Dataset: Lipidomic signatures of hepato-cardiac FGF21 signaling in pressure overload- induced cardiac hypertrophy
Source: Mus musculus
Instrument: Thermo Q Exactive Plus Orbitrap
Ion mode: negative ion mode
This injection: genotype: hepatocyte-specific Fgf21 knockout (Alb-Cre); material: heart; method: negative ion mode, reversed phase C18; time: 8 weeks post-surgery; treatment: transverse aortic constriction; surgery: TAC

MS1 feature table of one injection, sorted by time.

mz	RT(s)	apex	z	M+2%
158.892	1102	2.0e5	-	-
509.025	1102	6.7e4	-	-
245.004	1102	6.3e4	-	-
224.995	1103	7.4e4	-	-
162.838	1103	6.9e4	-	-
499.041	1104	6.7e4	-	-
541.051	1106	6.0e4	-	-
230.988	1106	7.6e4	-	-
212.997	1107	8.7e4	-	-
365.025	1107	8.0e4	-	-
187.941	1107	6.4e4	-	-
589.032	1107	6.0e4	-	-
199.850	1108	7.8e4	-	-
335.014	1108	6.4e4	-	-
183.009	1108	6.2e4	-	-
567.029	1108	6.0e4	-	-
196.984	1109	5.7e4	-	-
405.017	1110	1.1e5	-	-
579.028	1110	8.3e4	-	-
245.004	1110	6.4e4	-	-
317.007	1110	6.3e4	-	-
295.138	1110	6.2e4	-	-
341.207	1110	5.9e4	-	-
697.051	1110	5.9e4	-	-
295.002	1110	5.7e4	-	-
156.980	1111	7.5e4	-	-
839.620	1111	6.9e4	-	-
279.007	1111	6.6e4	-	-
459.048	1111	6.5e4	-	-
183.009	1111	5.7e4	-	-
607.023	1113	5.7e4	-	-
764.608	1113	1.0e5	-	-
230.988	1113	7.3e4	-	-
399.027	1113	6.5e4	-	-
391.003	1113	6.2e4	-	-
382.131	1114	1.0e5	-	-
289.012	1114	9.5e4	-	-
383.016	1114	9.5e4	-	-
629.025	1114	7.4e4	-	-
545.026	1114	7.4e4	-	-
385.032	1114	6.9e4	-	-
477.018	1114	6.7e4	-	-
565.049	1115	6.8e4	-	-
385.011	1115	6.4e4	-	-
493.050	1115	6.0e4	-	-
363.010	1115	5.9e4	-	-
336.994	1115	6.1e4	-	-
629.062	1115	5.7e4	-	-
242.176	1117	6.7e4	-	-
230.988	1119	6.4e4	-	-
537.018	1119	5.9e4	-	-
312.168	1120	1.0e5	-	-
337.185	1120	6.2e4	-	-
725.045	1120	6.2e4	-	-
515.015	1121	6.7e4	-	-
186.998	1122	1.4e5	-	-
673.052	1122	6.8e4	-	-
747.609	1122	1.3e5	-	-
551.034	1122	8.1e4	-	-
219.005	1122	8.1e4	-	-
609.039	1122	7.3e4	-	-
413.006	1122	6.6e4	-	-
427.042	1122	6.5e4	-	-
499.041	1122	6.3e4	-	-
389.006	1122	6.3e4	-	-
667.061	1122	5.8e4	-	-
397.227	1123	1.3e5	-	-
327.192	1123	1.0e5	-	-
659.343	1123	9.2e4	-	-
323.169	1123	7.9e4	-	-
575.053	1123	6.7e4	-	-
417.017	1123	6.5e4	-	-
527.015	1123	6.5e4	-	-
591.048	1124	6.8e4	-	-
651.029	1124	6.1e4	-	-
763.605	1124	3.8e5	-	-
746.608	1124	2.7e5	-	-
645.328	1124	6.6e4	-	-
541.051	1124	6.3e4	-	-
208.849	1125	1.2e5	-	-
615.047	1125	7.4e4	-	-
1025.798	1125	7.2e4	-	-
1045.861	1125	6.8e4	-	-
621.039	1125	5.9e4	-	-
327.181	1126	2.5e5	1	-
424.178	1126	1.1e5	-	-
175.087	1126	6.4e4	-	-
425.259	1126	6.2e4	-	-
353.201	1126	2.3e5	-	-
313.165	1126	2.1e5	-	-
425.111	1126	9.0e4	-	-
673.359	1126	8.6e4	-	-
411.095	1126	8.3e4	-	-
633.038	1126	6.3e4	-	-
573.038	1126	5.9e4	-	-
742.633	1127	2.3e5	1	-
307.196	1127	8.0e4	-	-
275.141	1128	5.7e4	-	-
396.147	1128	1.9e5	-	-
297.147	1129	2.8e5	-	-
